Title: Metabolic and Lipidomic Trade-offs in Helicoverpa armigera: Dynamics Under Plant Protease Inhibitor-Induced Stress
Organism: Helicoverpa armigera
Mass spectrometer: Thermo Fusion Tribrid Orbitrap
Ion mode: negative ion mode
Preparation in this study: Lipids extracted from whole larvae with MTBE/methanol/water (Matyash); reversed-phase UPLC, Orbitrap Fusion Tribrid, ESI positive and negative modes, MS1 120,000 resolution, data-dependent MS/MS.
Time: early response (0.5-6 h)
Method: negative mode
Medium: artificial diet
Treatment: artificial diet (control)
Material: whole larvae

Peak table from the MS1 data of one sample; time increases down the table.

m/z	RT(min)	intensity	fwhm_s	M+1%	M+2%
590.3217	3.36	3.9e4	13	30	-
566.3809	3.36	3.6e4	20	-	-
566.3066	3.36	3.0e4	14	56	-
479.2751	3.36	3.0e4	17	-	-
562.3669	3.36	2.0e4	12	-	-
475.2037	3.36	1.6e4	8	-	-
1057.6021	3.36	1.5e4	13	60	-
481.4167	3.36	1.5e4	8	-	-
931.5811	3.36	1.3e4	15	-	-
1129.6001	3.36	1.2e4	17	53	-
592.2750	3.36	1.0e4	31	-	-
711.2694	3.36	9.7e3	18	-	-
321.2104	3.36	8.5e3	31	-	-
862.5930	3.37	2.8e4	15	-	-
548.2875	3.37	2.4e4	34	-	-
566.3925	3.37	1.7e4	24	-	-
443.3010	3.37	9.6e3	13	-	-
979.5780	3.40	5.3e4	29	50	15
1047.5657	3.40	2.1e4	27	67	-
442.2967	3.40	1.2e4	13	-	-
598.2546	3.40	1.1e4	31	-	-
651.3249	3.40	9.2e3	38	-	-
1197.5881	3.40	8.7e3	22	-	-
1193.5761	3.40	8.6e3	19	-	-
608.2522	3.42	4.4e4	38	-	-
626.3462	3.42	9.8e3	31	-	-
336.2545	3.45	4.6e4	14	21	-
562.2569	3.45	1.7e4	33	-	-
1115.5531	3.45	1.4e4	27	69	-
576.2716	3.45	1.3e4	35	-	-
833.2828	3.45	1.3e4	40	-	-
538.2498	3.45	1.2e4	34	-	-
660.2619	3.45	1.1e4	34	-	-
537.2560	3.45	1.0e4	18	-	-
1125.5888	3.45	9.6e3	17	66	-
637.4321	3.47	2.3e4	52	45	-
327.2541	3.47	1.1e4	22	-	-
299.2591	3.50	7.6e4	36	20	-
325.2748	3.50	6.9e4	17	26	-
281.2484	3.50	5.1e4	29	22	-
480.3081	3.50	4.1e4	17	30	-
744.2272	3.50	2.9e4	40	-	-
630.2432	3.50	1.6e4	36	35	-
488.3596	3.50	1.5e4	12	-	-
684.2616	3.50	1.1e4	33	-	-
538.3356	3.50	1.0e4	19	-	-
447.2818	3.50	9.7e3	12	-	-
333.2202	3.50	8.4e3	12	-	-
930.6559	3.53	5.3e4	14	44	18
910.5914	3.53	2.5e4	17	71	-
812.2146	3.53	2.2e4	39	-	-
672.2274	3.53	2.2e4	41	-	-
609.2555	3.53	1.1e4	29	-	-
677.2426	3.53	1.1e4	38	-	-
428.2835	3.53	8.8e3	15	-	-
613.2694	3.56	6.3e4	21	-	-
888.6091	3.56	5.2e4	17	52	17
681.2572	3.56	3.0e4	23	-	-
467.2655	3.56	2.1e4	18	35	26
1066.6306	3.56	2.0e4	14	-	-
749.2445	3.56	2.0e4	21	-	-
819.6222	3.56	1.9e4	11	40	-
978.5784	3.56	1.8e4	16	-	-
539.2652	3.56	1.7e4	18	-	-
535.2534	3.56	1.7e4	18	-	-
554.2305	3.56	1.5e4	12	37	-
521.3349	3.56	1.5e4	11	-	-
675.2402	3.56	1.4e4	21	-	-
563.2725	3.56	1.3e4	30	-	-
817.2319	3.56	1.3e4	27	-	-
1134.6185	3.56	1.1e4	16	-	-
743.2280	3.56	1.1e4	20	-	-
603.2408	3.56	1.1e4	25	-	-
1046.5660	3.56	9.1e3	16	-	-
445.2836	3.59	2.5e4	18	34	-
409.3233	3.59	2.2e4	19	-	-
998.6434	3.59	1.8e4	16	-	-
607.2532	3.59	1.8e4	20	-	-
409.3201	3.59	1.8e4	15	-	-
872.5299	3.59	1.3e4	32	39	-
494.2844	3.59	1.3e4	16	-	-
409.3279	3.59	1.1e4	18	-	-
841.6037	3.59	1.0e4	16	-	-
472.3035	3.59	1.0e4	12	-	-
493.2688	3.59	8.9e3	14	-	-
811.2155	3.59	8.8e3	27	-	-
896.2545	3.62	1.1e4	28	-	-
1183.5413	3.62	8.5e3	26	-	-
766.2176	3.62	8.4e3	36	-	-
473.2830	3.65	3.7e4	18	30	-
676.2394	3.65	3.5e4	36	-	-
536.2527	3.65	3.5e4	33	-	-
342.2648	3.65	2.7e4	16	28	-
962.5764	3.65	1.5e4	16	56	-
698.2308	3.65	1.1e4	35	-	-
745.2306	3.65	8.8e3	29	-	-
838.2962	3.68	6.2e4	34	36	12
750.2438	3.68	6.2e4	35	30	-
771.3124	3.68	4.4e4	47	-	-
604.2400	3.68	2.7e4	39	31	-
760.2805	3.68	2.3e4	47	-	-
537.3290	3.68	1.8e4	14	-	-
459.2958	3.68	1.3e4	16	33	-
808.2023	3.68	1.1e4	40	-	-
619.3115	3.68	9.3e3	14	-	-
736.1380	3.71	8.1e4	23	50	14
906.2838	3.71	3.5e4	42	39	-
581.3150	3.71	2.1e4	33	38	-
669.4009	3.71	2.0e4	16	52	-
504.3092	3.71	1.9e4	18	31	-
625.3354	3.71	1.7e4	18	-	-
880.2019	3.71	1.3e4	36	42	-
624.4566	3.71	9.1e3	61	-	-
374.2908	3.74	2.5e4	16	26	-
1104.2276	3.74	9.5e3	25	-	-
828.2673	3.77	1.7e4	35	34	-
740.2154	3.77	1.6e4	32	-	-
954.2059	3.77	1.4e4	28	46	-
660.3494	3.77	1.2e4	18	54	-
901.2703	3.77	8.5e3	41	-	-
368.2802	3.80	7.0e4	26	22	-
717.4217	3.80	5.8e4	14	53	13
818.2315	3.80	3.6e4	40	39	12
974.2707	3.80	2.3e4	28	40	-
886.2187	3.80	2.2e4	37	-	-
364.2621	3.80	1.8e4	12	-	-
566.3723	3.80	1.8e4	11	-	-
1042.2580	3.80	1.2e4	28	45	-
948.1894	3.80	1.2e4	34	-	-
358.2515	3.83	7.6e4	14	23	31
707.3928	3.83	4.9e4	14	42	34
671.4165	3.83	3.2e4	14	35	-
478.3139	3.83	2.0e4	12	-	-
397.1684	3.83	1.8e4	14	-	-
831.3987	3.83	1.6e4	16	50	-
734.4119	3.83	1.2e4	11	47	-
504.4055	3.83	1.2e4	14	33	-
385.2704	3.83	1.1e4	14	-	-
1022.1937	3.83	1.1e4	37	-	-
1016.1761	3.83	8.5e3	50	-	-
442.1660	3.86	2.7e4	16	-	-
489.2594	3.86	1.3e4	24	-	-
426.1711	3.86	1.1e4	14	-	-
622.3325	3.89	1.9e4	16	31	-
653.4269	3.89	1.5e4	40	-	-
690.3209	3.89	1.2e4	19	-	-
337.1993	3.92	2.3e4	19	19	-
257.2120	3.92	2.0e4	30	-	-
329.0466	3.92	1.8e4	16	-	-
350.2696	3.95	2.6e4	17	-	-
401.0860	3.95	1.7e4	12	-	-
479.2469	3.95	8.5e3	15	-	-
495.2877	3.98	9.1e3	25	-	-
524.2991	4.00	2.3e4	27	21	-
429.2854	4.00	8.4e3	12	-	-
553.3145	4.03	2.1e4	15	-	-
631.3307	4.03	1.8e4	17	32	-
437.3268	4.03	1.3e4	46	-	-
397.3067	4.06	2.4e4	15	-	-
362.7140	4.06	2.2e4	130	33	-
1013.5627	4.06	1.2e4	12	57	-
1003.5339	4.06	1.1e4	10	54	-
580.3381	4.06	8.5e3	12	-	-
581.3691	4.09	3.2e4	15	34	-
707.4374	4.09	8.6e3	13	68	-
546.2703	4.14	1.4e4	17	-	-
320.7746	4.14	1.0e4	11	-	-
356.2803	4.14	9.9e3	18	-	-
226.9656	4.14	8.9e3	33	-	-
498.8473	4.14	8.8e3	14	-	-
310.7461	4.17	9.6e3	24	-	-
524.8488	4.17	8.7e3	119	-	-
326.9030	4.23	1.6e4	240	-	-
418.2960	4.23	9.4e3	15	41	-
456.8612	4.23	8.8e3	60	-	-
466.2935	4.25	2.6e4	19	29	-
580.3616	4.25	1.2e4	17	-	-
417.2854	4.25	8.6e3	51	-	-
440.8886	4.27	2.3e4	119	-	-
492.3092	4.30	1.6e4	19	-	-
312.2541	4.30	1.4e4	17	-	-
660.8241	4.30	9.9e3	41	-	-
666.8412	4.33	2.2e4	112	-	-
780.8259	4.33	1.4e4	53	-	-
595.3190	4.33	1.1e4	20	-	-
596.3341	4.33	9.0e3	12	-	-
634.8226	4.33	8.5e3	44	-	-
498.1921	4.36	5.2e4	17	27	-
453.1953	4.36	3.2e4	11	-	-
462.2987	4.36	2.9e4	16	32	-
473.2822	4.36	2.8e4	12	32	-
541.2044	4.36	2.3e4	9	28	46
712.8385	4.36	2.0e4	43	-	-
566.1791	4.36	1.7e4	14	41	-
723.4689	4.36	1.4e4	53	53	-
839.5590	4.36	9.2e3	12	77	-
530.8661	4.38	3.0e4	178	-	-
452.1868	4.38	3.0e4	17	-	-
360.7143	4.38	2.5e4	124	-	-
488.1631	4.38	1.9e4	16	-	-
